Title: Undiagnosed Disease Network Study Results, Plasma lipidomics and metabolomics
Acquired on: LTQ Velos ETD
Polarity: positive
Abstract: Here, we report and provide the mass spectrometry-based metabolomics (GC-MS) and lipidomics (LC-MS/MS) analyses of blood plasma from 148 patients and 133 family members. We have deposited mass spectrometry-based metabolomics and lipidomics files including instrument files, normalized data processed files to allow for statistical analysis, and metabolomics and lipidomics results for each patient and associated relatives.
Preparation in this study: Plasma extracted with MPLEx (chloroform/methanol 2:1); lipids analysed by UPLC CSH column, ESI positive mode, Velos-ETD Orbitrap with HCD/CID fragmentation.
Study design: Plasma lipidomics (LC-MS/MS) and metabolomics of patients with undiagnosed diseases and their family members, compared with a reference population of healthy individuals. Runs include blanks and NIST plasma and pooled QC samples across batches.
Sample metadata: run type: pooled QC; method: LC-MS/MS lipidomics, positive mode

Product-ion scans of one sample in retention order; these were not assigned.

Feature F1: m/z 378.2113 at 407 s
data = {95.0518: 11, 99.0953: 58, 101.1279: 16, 109.0375: 12, 111.1034: 24, 113.0506: 33, 115.0083: 40, 123.1520: 29, 131.1216: 13, 135.1110: 10, 137.1189: 8, 141.1478: 25, 151.1412: 9, 157.0972: 30, 159.1755: 11, 171.0374: 9, 179.1734: 9, 195.1539: 10, 248.2017: 35, 289.2849: 9, 290.2292: 11, 292.1180: 10, 318.2071: 17, 332.3131: 8, 343.1877: 18, 350.2981: 10, 360.3574: 100, 361.2371: 53}

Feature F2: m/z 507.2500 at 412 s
data = {147.0639: 7, 279.3336: 5, 319.3705: 4, 339.3287: 5, 377.0188: 8, 383.2980: 46, 391.1858: 6, 407.3440: 6, 419.3786: 11, 443.4925: 4, 444.4705: 4, 445.4661: 6, 446.5355: 5, 447.3305: 29, 448.3664: 6, 449.3962: 8, 455.4225: 18, 461.5352: 12, 463.4042: 8, 470.4303: 5, 471.4231: 14, 472.3586: 7, 488.4346: 33, 489.3988: 100, 490.3818: 13, 499.0058: 5}

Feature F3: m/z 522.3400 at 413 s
data = {184.0982: 34, 185.0915: 11, 186.0962: 6, 502.4235: 4, 503.4670: 68, 504.4084: 100}

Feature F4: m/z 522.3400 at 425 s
data = {104.1067: 23, 105.1095: 7, 111.0435: 4, 167.9795: 29, 184.0730: 54, 185.0767: 20, 186.0774: 13, 457.4025: 20, 458.4071: 27, 461.2033: 100, 467.3881: 9, 468.3907: 15, 485.3995: 14, 486.4014: 22, 503.4099: 11, 503.5004: 5, 504.3346: 6, 504.4123: 12}

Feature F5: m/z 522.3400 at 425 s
data = {184.0499: 23, 185.0777: 8, 186.1222: 4, 457.4117: 13, 458.4262: 11, 461.2080: 53, 467.4162: 11, 468.4055: 10, 485.4287: 24, 486.4132: 21, 503.4225: 75, 504.3712: 100, 505.0735: 5}

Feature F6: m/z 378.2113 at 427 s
data = {95.1078: 16, 96.9983: 24, 99.0069: 49, 101.0366: 23, 111.0373: 22, 113.0629: 33, 115.0565: 39, 123.1431: 24, 125.1492: 7, 137.1133: 8, 139.1019: 8, 141.1785: 10, 142.1007: 10, 155.1422: 9, 157.1199: 36, 159.1834: 12, 231.2704: 7, 248.0829: 28, 289.3380: 8, 290.3291: 14, 304.3688: 10, 315.2861: 8, 318.2369: 25, 332.2373: 11, 343.3495: 16, 359.3583: 42, 360.2794: 100, 361.1057: 59}

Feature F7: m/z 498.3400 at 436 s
data = {104.1066: 7, 184.0729: 100, 185.0765: 36, 186.0771: 25, 498.3429: 6}

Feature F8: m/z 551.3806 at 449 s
data = {146.9817: 95, 346.3329: 58, 368.3145: 6, 492.3069: 100, 551.3810: 21}

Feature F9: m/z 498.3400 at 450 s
data = {104.1066: 38, 105.1098: 12, 184.0730: 100, 185.0766: 32, 186.0774: 16, 479.3313: 5, 480.3347: 7, 498.3447: 14}

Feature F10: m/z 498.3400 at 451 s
data = {184.1390: 27, 185.1005: 8, 479.3849: 100, 480.3238: 17}

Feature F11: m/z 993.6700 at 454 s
data = {104.1067: 61, 105.1099: 11, 184.0730: 100, 185.0766: 19, 186.0774: 6, 478.3288: 7, 479.3317: 11, 480.3341: 7, 496.3394: 41, 497.3426: 64, 498.3446: 42}

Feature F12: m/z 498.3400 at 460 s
data = {104.1066: 40, 105.1098: 11, 184.0730: 100, 185.0767: 35, 186.0773: 20, 480.3341: 6, 498.3447: 11}

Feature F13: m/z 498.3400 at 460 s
data = {104.1186: 7, 184.0905: 30, 185.0744: 11, 479.4254: 100, 480.3816: 47}

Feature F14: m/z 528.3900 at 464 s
data = {104.1066: 44, 184.0729: 100, 510.3811: 9, 528.3920: 37}

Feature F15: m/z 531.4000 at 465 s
data = {104.1066: 47, 105.1098: 12, 184.0730: 100, 185.0766: 32, 186.0773: 17, 512.3915: 12, 513.3935: 11, 531.4028: 52}

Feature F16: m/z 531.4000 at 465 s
data = {184.0585: 23, 185.0726: 6, 512.4603: 100, 513.4062: 26}

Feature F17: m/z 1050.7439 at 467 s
data = {104.1067: 59, 184.0731: 100, 504.3443: 9, 511.3881: 10, 522.3552: 47, 523.3580: 11, 529.3983: 48, 530.4018: 11}

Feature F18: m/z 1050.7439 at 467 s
data = {504.3839: 16, 511.4200: 15, 522.4009: 100, 528.6912: 7, 529.4491: 96, 536.3795: 8, 543.4638: 7, 625.5286: 35, 632.5603: 35}

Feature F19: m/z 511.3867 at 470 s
data = {184.1221: 9, 452.3795: 100, 492.4164: 6, 493.4350: 6}

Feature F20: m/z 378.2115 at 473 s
data = {97.0903: 44, 99.0456: 52, 101.0717: 26, 113.1496: 43, 115.1521: 45, 123.1610: 23, 137.1530: 23, 139.0713: 10, 142.1410: 25, 155.0928: 9, 157.0789: 36, 171.1246: 10, 177.1336: 12, 195.1500: 55, 196.1693: 11, 231.2147: 20, 248.2266: 33, 290.3141: 9, 318.2398: 13, 319.3728: 9, 320.1983: 12, 326.8447: 11, 342.2181: 11, 343.2945: 39, 356.1317: 9, 359.3051: 41, 360.3121: 100, 361.2585: 93}

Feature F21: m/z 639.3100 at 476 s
data = {337.0226: 4, 393.0852: 6, 394.0886: 9, 395.0909: 7, 526.1824: 18, 527.1853: 32, 582.2449: 32, 583.2479: 100, 639.3103: 15}

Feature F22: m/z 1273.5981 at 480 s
data = {393.0844: 7, 525.1813: 23, 581.2421: 100, 637.3047: 27}

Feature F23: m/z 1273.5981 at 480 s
data = {525.2023: 12, 581.2269: 38, 637.2931: 100}

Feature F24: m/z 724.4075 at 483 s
data = {293.2390: 15, 351.2917: 16, 359.3990: 14, 406.3795: 12, 408.4840: 16, 437.3865: 13, 453.2320: 15, 476.7557: 17, 480.2747: 18, 520.6533: 19, 577.9335: 13, 594.4161: 23, 621.2985: 22, 637.5278: 17, 638.5605: 15, 648.7843: 11, 663.6797: 31, 664.7405: 28, 667.4796: 12, 679.1610: 37, 688.5305: 41, 689.6046: 74, 690.4412: 13, 705.8912: 36, 706.6677: 100, 707.5727: 74, 709.7811: 17, 715.9026: 20}

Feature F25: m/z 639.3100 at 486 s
data = {393.0859: 4, 394.0887: 8, 395.0911: 7, 526.1827: 14, 527.1852: 31, 582.2448: 23, 583.2480: 100, 639.3105: 15}

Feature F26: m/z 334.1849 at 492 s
data = {97.0378: 25, 99.0685: 11, 101.0953: 33, 109.0225: 8, 110.9116: 17, 113.1231: 25, 115.1252: 23, 123.1527: 15, 149.1250: 16, 155.1318: 8, 157.1051: 20, 167.1178: 18, 169.1188: 32, 171.1779: 21, 186.9679: 9, 204.1707: 7, 215.1447: 21, 257.1985: 8, 267.0244: 11, 271.1515: 7, 274.2505: 11, 288.2748: 7, 289.2168: 12, 298.2440: 10, 299.2273: 15, 306.3259: 12, 316.2318: 73, 317.2203: 100}

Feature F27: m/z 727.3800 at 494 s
data = {369.1813: 8, 613.2680: 34, 669.3293: 100, 727.3824: 40}

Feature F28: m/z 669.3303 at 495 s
data = {181.0258: 16, 245.0934: 7, 283.1091: 12, 313.1194: 29, 369.1818: 100, 501.1426: 4, 557.2059: 55, 613.2684: 98, 669.3303: 46}

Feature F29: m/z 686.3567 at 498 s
data = {93.9771: 8, 99.0422: 9, 116.9632: 8, 133.0861: 24, 184.0728: 100, 189.0297: 9, 219.0788: 9, 230.0939: 22, 245.0937: 15, 255.2330: 18, 264.8732: 9, 324.1112: 9, 359.0272: 11, 381.3876: 8, 386.2079: 66, 401.2083: 51, 407.4008: 9, 544.9081: 10, 586.9736: 8}

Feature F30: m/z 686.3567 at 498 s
data = {386.2859: 5, 401.2401: 4, 556.3245: 4, 625.4536: 4, 626.4092: 10, 627.3983: 4, 628.3406: 5, 651.4877: 14, 667.8041: 8, 668.7114: 23, 669.4502: 100}

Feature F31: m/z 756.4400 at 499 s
data = {363.9411: 4, 625.4382: 4, 635.1927: 5, 669.3895: 100, 697.5524: 5, 698.3863: 7, 720.4523: 5, 721.4739: 7, 737.8000: 7, 738.4962: 14, 739.5433: 9, 741.1070: 4, 746.9554: 17, 747.7206: 28}

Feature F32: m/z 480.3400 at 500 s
data = {339.2784: 25, 419.2979: 5, 462.3273: 100, 463.3518: 8}

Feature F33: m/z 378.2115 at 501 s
data = {99.1015: 38, 113.1262: 18, 115.0726: 20, 123.0499: 20, 125.1296: 9, 131.0519: 8, 137.1179: 7, 141.0055: 12, 151.1731: 15, 157.0092: 27, 159.1785: 8, 171.0043: 7, 231.1608: 8, 248.1700: 24, 301.1810: 6, 315.2939: 8, 318.3537: 19, 319.2571: 100, 320.0640: 10, 332.2583: 5, 333.3871: 7, 334.3136: 6, 336.3090: 7, 343.2658: 10, 359.3431: 32, 360.3377: 77, 361.2430: 45, 363.1940: 6}

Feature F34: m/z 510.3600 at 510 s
data = {105.1206: 5, 184.0677: 27, 492.3953: 100, 493.3489: 12}

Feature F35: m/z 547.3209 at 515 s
data = {415.3187: 5, 417.3525: 11, 433.3587: 7, 459.3772: 7, 471.3383: 5, 475.3443: 5, 485.4897: 4, 487.4176: 27, 488.4410: 4, 489.4407: 10, 493.4206: 5, 501.2388: 7, 511.4347: 14, 512.3277: 7, 528.5570: 27, 529.4620: 100, 530.3671: 28, 538.8853: 4}

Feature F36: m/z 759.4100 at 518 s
data = {123.0413: 5, 133.0858: 6, 149.0446: 6, 184.0729: 41, 195.0991: 6, 241.0614: 8, 245.0933: 12, 281.0506: 6, 283.2625: 33, 284.2659: 24, 299.0623: 6, 301.1571: 5, 371.1941: 6, 401.2075: 100, 416.0367: 5, 701.3562: 42, 759.4025: 11}

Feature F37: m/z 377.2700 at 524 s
data = {113.1429: 5, 149.1396: 5, 156.1969: 4, 158.0280: 5, 177.2009: 5, 193.1295: 4, 195.1817: 22, 205.2246: 6, 247.1838: 4, 249.3055: 9, 251.2422: 4, 263.2623: 7, 271.2982: 8, 289.3076: 8, 307.2725: 5, 316.3804: 4, 317.2610: 13, 319.2970: 12, 331.3228: 13, 333.3821: 7, 335.3740: 5, 341.2280: 12, 342.2603: 9, 359.2512: 100, 360.2808: 17}

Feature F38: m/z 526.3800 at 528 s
data = {104.1068: 5, 184.0730: 100, 185.0766: 35, 186.0775: 27, 508.3683: 6, 526.3780: 15}

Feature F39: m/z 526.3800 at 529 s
data = {184.0871: 100, 185.0983: 37, 186.1051: 22, 507.4873: 60, 508.4768: 99, 509.4938: 7}

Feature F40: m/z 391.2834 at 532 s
data = {95.1211: 13, 99.0593: 31, 101.0735: 15, 111.1356: 15, 113.1143: 24, 115.0336: 10, 123.0615: 18, 149.0718: 17, 150.0085: 10, 151.1750: 13, 157.0265: 27, 169.1860: 14, 195.1862: 21, 251.2235: 13, 262.1703: 13, 265.2362: 12, 279.1926: 29, 280.1403: 38, 304.3188: 9, 329.2769: 15, 332.1936: 14, 334.1257: 13, 346.2915: 9, 356.3288: 13, 357.2243: 40, 373.3383: 46, 374.3213: 90, 375.1803: 100}

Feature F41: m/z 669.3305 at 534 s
data = {181.0258: 18, 245.0934: 8, 283.1090: 11, 313.1195: 30, 369.1818: 100, 501.1428: 4, 557.2059: 54, 613.2683: 95, 669.3301: 40}

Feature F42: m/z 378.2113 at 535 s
data = {97.1252: 33, 99.1363: 42, 111.1314: 25, 113.1402: 28, 115.1417: 45, 123.0850: 27, 125.1212: 12, 139.1017: 10, 141.0433: 30, 142.1509: 11, 155.1481: 10, 157.1269: 41, 171.2048: 10, 179.1432: 18, 183.1235: 8, 195.1967: 12, 248.2031: 24, 301.2296: 9, 315.1329: 9, 318.2422: 13, 319.2306: 7, 320.2435: 9, 321.2823: 8, 342.1766: 12, 343.1881: 19, 359.2967: 31, 360.2981: 100, 361.1996: 92}

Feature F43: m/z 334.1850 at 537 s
data = {85.0892: 4, 95.1172: 6, 99.1156: 19, 109.0316: 13, 111.1330: 18, 113.1154: 24, 115.0974: 18, 123.1212: 11, 125.1500: 6, 131.0290: 5, 137.1654: 10, 141.1456: 9, 149.1567: 16, 155.1389: 12, 157.1210: 15, 167.1645: 7, 171.1613: 22, 181.1178: 5, 204.1655: 10, 215.1976: 11, 241.2744: 7, 257.2125: 5, 274.2178: 17, 289.2354: 7, 292.2738: 6, 299.1817: 17, 316.3048: 59, 317.2897: 100}

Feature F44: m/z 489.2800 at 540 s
data = {283.1606: 5, 335.1691: 5, 359.3286: 9, 373.3072: 4, 401.3299: 13, 415.3590: 4, 429.2798: 16, 431.3770: 10, 433.2708: 7, 443.5231: 5, 445.3388: 8, 453.3679: 13, 454.4458: 10, 470.7703: 23, 471.5078: 100, 472.3620: 25, 480.8969: 32}

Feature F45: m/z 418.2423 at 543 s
data = {95.0860: 49, 97.0643: 53, 103.0194: 29, 109.1005: 72, 113.0606: 38, 123.0802: 86, 149.0233: 53, 158.1551: 30, 163.8349: 31, 181.0837: 29, 255.0297: 27, 324.0452: 31, 359.1682: 42, 401.2172: 30, 401.3353: 100}

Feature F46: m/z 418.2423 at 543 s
data = {123.1035: 6, 127.1401: 5, 275.2267: 8, 293.2887: 4, 307.2993: 5, 331.3179: 6, 359.2971: 10, 361.2370: 9, 363.2879: 14, 373.4597: 4, 375.2556: 9, 377.3756: 6, 383.3474: 10, 384.3020: 5, 401.2293: 100, 402.3206: 17, 410.8182: 6}

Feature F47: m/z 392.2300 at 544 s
data = {97.1296: 22, 99.0102: 24, 109.1246: 12, 111.0692: 15, 113.0524: 31, 123.1516: 23, 137.0983: 12, 141.0625: 10, 148.9969: 30, 150.0679: 15, 157.0430: 27, 167.0886: 12, 169.1974: 10, 195.1029: 35, 196.1367: 12, 265.2325: 12, 279.2373: 25, 280.2523: 33, 293.3150: 11, 307.3183: 10, 329.3177: 16, 331.2661: 10, 332.2961: 24, 334.3004: 11, 357.2313: 29, 373.3257: 42, 374.3248: 97, 375.1597: 100}

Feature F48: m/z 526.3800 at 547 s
data = {104.1066: 37, 105.1098: 11, 184.0730: 100, 185.0766: 32, 186.0773: 15, 507.3632: 8, 508.3658: 8, 526.3761: 17}

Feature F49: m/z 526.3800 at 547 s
data = {184.1511: 23, 185.1042: 6, 507.3990: 100, 508.2671: 21}

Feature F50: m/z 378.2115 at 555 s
data = {97.0444: 31, 99.0807: 56, 109.0428: 13, 111.1017: 24, 113.1220: 20, 115.1422: 39, 123.1119: 19, 125.0474: 8, 131.0126: 8, 141.0839: 26, 155.0671: 10, 157.0663: 30, 159.1719: 17, 171.2237: 9, 195.1645: 9, 197.2136: 7, 231.1838: 11, 245.2873: 7, 248.1757: 17, 318.3306: 14, 319.1893: 10, 332.2647: 11, 341.3102: 8, 342.3319: 10, 343.1875: 12, 359.3308: 39, 360.3065: 100, 361.2030: 56}

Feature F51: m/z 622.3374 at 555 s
data = {340.3152: 7, 341.3017: 6, 481.4854: 5, 503.2955: 9, 506.4087: 11, 561.5579: 5, 562.4142: 100, 563.3563: 17, 564.4809: 4, 603.5142: 8, 604.5081: 23, 605.4363: 7}
